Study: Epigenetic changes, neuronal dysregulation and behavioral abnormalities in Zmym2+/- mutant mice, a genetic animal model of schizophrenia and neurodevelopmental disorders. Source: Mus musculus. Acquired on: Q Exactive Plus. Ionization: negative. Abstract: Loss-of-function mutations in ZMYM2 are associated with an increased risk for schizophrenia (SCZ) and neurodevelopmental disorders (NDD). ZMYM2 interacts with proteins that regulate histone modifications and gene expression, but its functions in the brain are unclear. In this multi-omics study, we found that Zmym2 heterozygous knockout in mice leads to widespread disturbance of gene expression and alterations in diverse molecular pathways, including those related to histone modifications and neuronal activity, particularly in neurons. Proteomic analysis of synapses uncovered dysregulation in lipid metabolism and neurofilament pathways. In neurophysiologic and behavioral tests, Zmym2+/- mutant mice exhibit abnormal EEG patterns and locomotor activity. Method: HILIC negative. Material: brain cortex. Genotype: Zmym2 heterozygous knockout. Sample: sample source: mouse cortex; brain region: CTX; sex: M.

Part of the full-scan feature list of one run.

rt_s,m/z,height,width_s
21,101.036,6.0e5,1
21,85.041,3.7e5,1
21,88.041,2.3e5,1
21,112.052,2.3e5,2
21,112.015,2.3e5,1
21,99.020,1.6e5,1
21,127.026,1.6e5,1
21,145.062,1.4e5,1
21,84.020,1.3e5,1
21,115.921,3.0e5,29
21,158.057,1.1e5,2
22,121.030,1.1e5,2
22,116.929,5.0e5,10
22,77.970,3.7e5,1
22,78.967,2.6e5,5
22,73.030,2.3e5,1
22,109.996,2.2e5,9
22,91.985,1.5e5,4
23,97.988,8.2e5,2
23,136.937,1.1e5,2
23,123.012,1.1e6,2
23,123.057,3.0e5,2
23,194.940,1.2e5,29
23,155.010,1.0e6,6
23,119.017,6.9e5,16
23,134.000,2.5e5,22
24,123.012,1.2e6,2
24,100.934,4.1e5,7
24,77.970,2.9e5,5
24,95.997,3.4e5,4
24,136.937,1.7e5,5
24,123.057,2.5e5,3
25,160.912,6.3e5,25
25,99.006,1.5e5,4
25,176.984,1.5e5,25
26,95.997,2.5e5,1
26,175.035,1.1e5,4
26,73.030,2.7e5,7
26,94.981,1.2e6,7
26,97.988,9.1e5,6
26,127.015,1.1e5,21
27,95.997,2.9e5,2
27,215.005,1.4e5,40
28,105.046,1.5e5,43
28,155.010,1.0e6,2
28,155.947,7.4e5,8
28,123.057,2.8e5,3
29,130.087,1.2e5,16
29,123.012,7.6e5,3
29,182.979,4.5e5,42
29,188.971,3.9e5,42
29,100.934,3.4e5,4
29,170.960,2.9e5,11
29,95.997,2.8e5,2
29,77.970,2.3e5,21
30,123.057,3.0e5,2
30,158.912,7.0e5,28
30,299.063,2.2e5,42
31,97.988,9.0e5,2
31,73.030,2.4e5,2
32,155.947,7.9e5,4
32,202.986,1.3e5,42
33,97.988,9.0e5,3
33,73.030,2.8e5,4
33,123.012,6.6e5,4
33,119.947,2.7e5,15
33,204.971,1.6e5,40
33,95.997,3.0e5,3
34,136.937,1.9e5,7
35,97.988,8.0e5,1
35,95.997,2.9e5,2
36,73.030,2.6e5,3
36,122.976,1.1e5,14
38,97.988,8.3e5,2
38,99.006,2.2e5,8
39,97.988,9.0e5,1
39,169.963,4.3e5,42
39,100.934,3.0e5,3
39,95.997,2.7e5,2
39,201.989,1.7e5,42
39,113.022,1.8e5,41
40,136.937,1.4e5,4
40,73.030,2.8e5,6
41,174.955,4.5e5,42
41,123.057,3.0e5,3
41,136.937,1.4e5,1
41,130.087,1.2e5,9
42,75.009,1.2e5,6
42,123.057,3.0e5,2
43,97.988,8.7e5,3
43,95.997,2.8e5,1
43,94.981,1.0e6,4
43,123.012,6.2e5,3
44,123.057,2.7e5,3
44,100.934,3.0e5,4
44,136.937,1.4e5,4
45,123.012,5.8e5,1
45,95.997,2.9e5,3
45,119.947,2.8e5,14
45,92.928,1.1e5,27
45,253.021,3.4e5,42
45,94.981,9.2e5,2
45,100.934,3.0e5,4
46,174.059,1.2e5,32
46,123.012,5.4e5,2
47,155.947,8.0e5,29
47,95.997,2.9e5,1
47,143.992,1.4e5,41
47,73.030,2.5e5,4
47,136.937,1.5e5,3
47,175.035,1.1e5,4
48,97.988,8.6e5,9
48,119.017,6.2e5,17
48,75.009,1.1e5,4
48,94.981,8.5e5,1
48,232.925,7.6e5,42
48,123.057,2.6e5,2
49,285.047,5.9e5,43
49,187.973,5.9e5,42
49,246.941,3.0e5,41
49,116.973,2.2e5,35
49,173.958,6.1e5,42
49,267.036,2.2e5,41
50,123.057,2.6e5,2
50,130.087,1.2e5,2
51,95.997,2.8e5,2
51,123.057,2.8e5,3
51,90.986,1.4e6,3
51,94.981,1.1e6,4
51,123.012,5.8e5,1
51,77.970,1.6e5,16
51,100.934,2.8e5,5
51,276.943,1.6e5,41
52,89.024,3.3e5,38
52,73.030,2.7e5,8
53,94.981,8.8e5,1
53,123.012,5.7e5,2
53,95.997,2.6e5,3
53,292.892,2.2e5,41
53,233.925,1.3e5,41
53,100.934,2.8e5,3
55,123.057,3.0e5,2
55,136.937,1.4e5,1
55,358.947,1.1e5,37
55,146.966,1.3e6,8
55,90.986,1.1e6,3
55,94.981,9.7e5,6
55,123.012,5.0e5,2
56,97.988,9.2e5,3
56,123.057,2.9e5,3
56,182.029,1.1e5,37
56,95.997,3.0e5,3
56,100.934,2.8e5,2
57,73.030,2.5e5,1
57,136.937,1.4e5,3
57,122.976,1.1e5,9
57,90.986,1.0e6,3
57,97.988,8.7e5,2
57,73.030,2.6e5,1
58,174.962,1.1e5,41
58,257.047,1.5e5,42
59,127.015,1.2e5,42
59,94.981,8.6e5,2
59,100.934,3.3e5,3
59,73.030,2.7e5,2
59,136.937,1.3e5,4
60,97.988,8.9e5,1
60,90.986,9.1e5,2
60,283.265,7.4e5,12
60,675.524,1.7e5,4
60,703.555,7.9e5,4
60,99.006,2.0e5,12
61,701.540,2.1e5,4
61,97.988,7.9e5,1
62,254.961,1.8e5,41
62,625.519,8.1e5,2
62,627.535,6.9e5,2
62,97.988,8.3e5,3
63,90.986,9.2e5,2
63,73.030,2.9e5,6
63,598.498,2.1e5,2
63,600.515,1.7e5,2
63,147.068,1.5e5,2
63,94.981,8.3e5,5
63,281.108,7.0e5,2
63,251.098,5.5e5,2
63,263.098,4.0e5,2
63,100.934,3.5e5,3
63,233.087,3.4e5,2
63,223.029,1.9e5,6
63,370.276,1.8e5,2
63,324.291,7.3e5,2
63,309.223,2.6e5,4
63,563.354,2.1e5,2
63,346.276,1.5e5,2
63,307.124,1.4e5,1
63,175.035,1.2e5,2
63,443.248,1.2e5,3
64,562.522,1.1e6,6
64,303.233,1.1e6,3
64,564.538,8.8e5,6
64,90.986,6.8e5,3
64,298.276,4.7e5,2
64,384.313,4.0e5,3
64,461.291,3.6e5,5
64,543.296,3.1e5,4
64,277.123,3.0e5,6
64,281.249,2.8e5,17
64,296.260,2.1e5,3
64,322.276,1.9e5,2
64,358.297,1.6e5,3
64,430.297,1.4e5,2
64,327.234,1.3e5,4
64,706.639,1.3e5,6
64,608.527,1.2e5,3
64,415.307,1.2e5,3
64,329.184,1.1e5,3
64,221.155,4.2e5,12
64,95.997,2.6e5,3
64,175.050,1.1e5,8
64,301.167,1.8e5,6
64,235.122,1.5e5,5
65,208.069,2.6e5,54
66,433.297,2.8e5,10
66,176.043,1.0e6,55
66,123.057,2.7e5,22
66,174.059,2.0e5,10
66,202.054,1.5e5,53
66,94.981,6.9e5,3
66,90.986,6.2e5,10
66,98.025,1.2e5,17
67,119.017,8.6e5,21
67,242.177,4.3e5,13
67,95.997,2.9e5,2
67,99.045,1.3e5,12
67,403.185,1.2e5,8
67,97.988,9.3e5,5
67,293.176,8.1e5,13
67,193.054,5.3e5,56
67,217.003,2.5e5,13
67,416.271,1.3e5,8
67,73.029,2.9e5,1
67,236.106,3.3e5,12
67,228.161,1.4e5,11
68,294.180,1.4e5,12
68,109.052,1.3e5,42
68,122.976,1.2e5,13
68,405.229,3.5e5,9
69,95.997,3.4e5,2
69,75.009,1.2e5,8
69,345.208,1.1e5,9
69,129.019,2.6e5,2
70,97.988,8.3e5,1
70,127.004,1.2e5,3
70,175.035,1.1e5,6
70,95.997,3.0e5,3
72,129.020,5.9e5,3
72,130.064,3.8e5,3
72,97.988,8.8e5,3
72,89.024,4.8e5,13
72,73.030,3.3e5,3
72,146.025,1.4e5,14
73,94.981,6.3e5,13
73,127.004,3.1e5,3
73,128.055,4.7e5,3
73,125.036,2.9e5,3
73,72.993,1.2e5,3
74,95.997,3.3e5,2
74,123.012,2.8e5,12
74,97.988,8.5e5,2
74,100.934,3.4e5,8
74,75.009,2.1e5,5
74,129.056,1.1e5,2
74,130.064,7.9e5,3
75,125.036,3.1e5,1
75,204.124,1.1e5,9
75,97.988,9.0e5,2
75,71.014,6.5e5,4
75,127.004,3.7e5,2
75,73.030,3.5e5,4
75,144.046,3.4e5,10
75,72.993,1.5e5,2
76,130.064,1.0e6,1
76,87.009,5.7e5,7
76,146.018,2.3e5,13
76,75.009,2.5e5,1
76,133.051,1.9e5,5
76,97.988,8.1e5,2
76,72.993,2.0e5,2
77,76.970,1.4e6,2
77,121.041,2.3e5,10
78,71.014,7.8e5,2
78,85.030,4.5e5,6
78,134.047,2.9e5,3
78,129.055,1.3e5,4
78,76.970,1.3e6,1
78,127.004,4.0e5,3
78,112.052,4.2e5,4
78,101.024,4.1e5,6
78,133.051,1.9e5,6
78,165.056,1.8e5,13
79,90.986,5.1e5,5
79,71.014,9.5e5,3
79,95.997,3.1e5,3
79,97.988,9.0e5,3
79,127.004,4.2e5,6
79,125.036,4.2e5,6
79,75.009,3.5e5,4
79,72.993,2.1e5,2
80,133.014,2.0e5,11
80,128.055,9.8e5,7
80,130.023,1.7e5,6
80,150.032,1.7e5,11
80,117.019,1.3e5,12
80,99.009,1.2e6,14
80,89.024,7.2e5,8
81,111.009,8.3e5,7
81,85.030,6.7e5,4
81,87.009,5.8e5,7
81,173.009,3.1e5,13
81,128.055,1.0e6,1
81,97.988,8.0e5,2
81,83.014,5.8e5,8
81,71.014,1.0e6,2
81,112.052,6.4e5,3
82,101.024,6.2e5,3
82,125.036,3.5e5,2
82,142.999,3.3e5,13
82,100.934,3.2e5,5
82,75.009,3.4e5,5
82,72.993,2.4e5,2
82,128.055,9.4e5,1
82,130.058,2.1e5,10
83,90.986,4.9e5,6
83,242.087,1.6e5,13
83,85.030,6.8e5,2
83,112.052,8.0e5,2
83,123.012,2.2e5,10
84,111.009,8.5e5,2
84,97.988,8.0e5,2
84,94.981,5.8e5,2
84,73.030,3.8e5,15
84,143.035,1.9e5,15
84,89.024,8.2e5,4
84,205.036,6.0e5,11
84,95.997,2.9e5,4
84,71.014,1.3e6,3
84,76.970,1.2e6,3
85,71.014,1.2e6,1
85,85.030,8.5e5,4
85,97.988,8.5e5,4
85,89.024,8.0e5,1
85,75.009,3.6e5,2
85,135.066,1.3e5,14
86,112.017,1.5e5,2
86,111.016,1.4e5,2
87,75.009,2.4e5,4
87,89.024,9.8e5,3
87,112.017,2.0e5,1
88,134.047,9.5e5,8
88,227.068,9.4e5,12
88,132.050,1.1e5,9
88,146.966,6.2e5,16
88,90.986,4.9e5,7
88,296.083,1.9e5,12
88,246.941,1.3e5,21
88,292.892,1.1e5,13
88,112.052,1.2e6,7
88,232.925,4.1e5,23
88,95.997,2.9e5,4
88,134.047,9.8e5,13
89,76.970,1.1e6,1
89,85.030,7.3e5,2
89,184.062,1.7e5,12
90,97.988,7.8e5,3
90,113.024,6.7e5,7
90,245.078,5.8e5,15
90,100.934,2.9e5,5
90,253.093,1.2e5,14
90,76.970,1.1e6,4
91,89.024,1.0e6,2
91,193.072,4.1e5,18
91,112.017,3.9e5,4
91,85.030,7.8e5,3
91,248.079,1.2e5,11
92,75.009,1.7e5,2
92,112.052,1.1e6,4
92,97.988,8.5e5,3
92,233.155,1.1e5,6
93,89.024,1.1e6,2
93,73.030,3.2e5,2
93,95.997,2.6e5,2
93,71.014,1.1e6,4
93,112.017,4.1e5,4
94,97.988,8.7e5,2
94,85.030,7.7e5,5
94,95.997,3.0e5,3
95,113.024,9.1e5,4
95,101.024,7.8e5,14
95,118.993,2.6e5,24
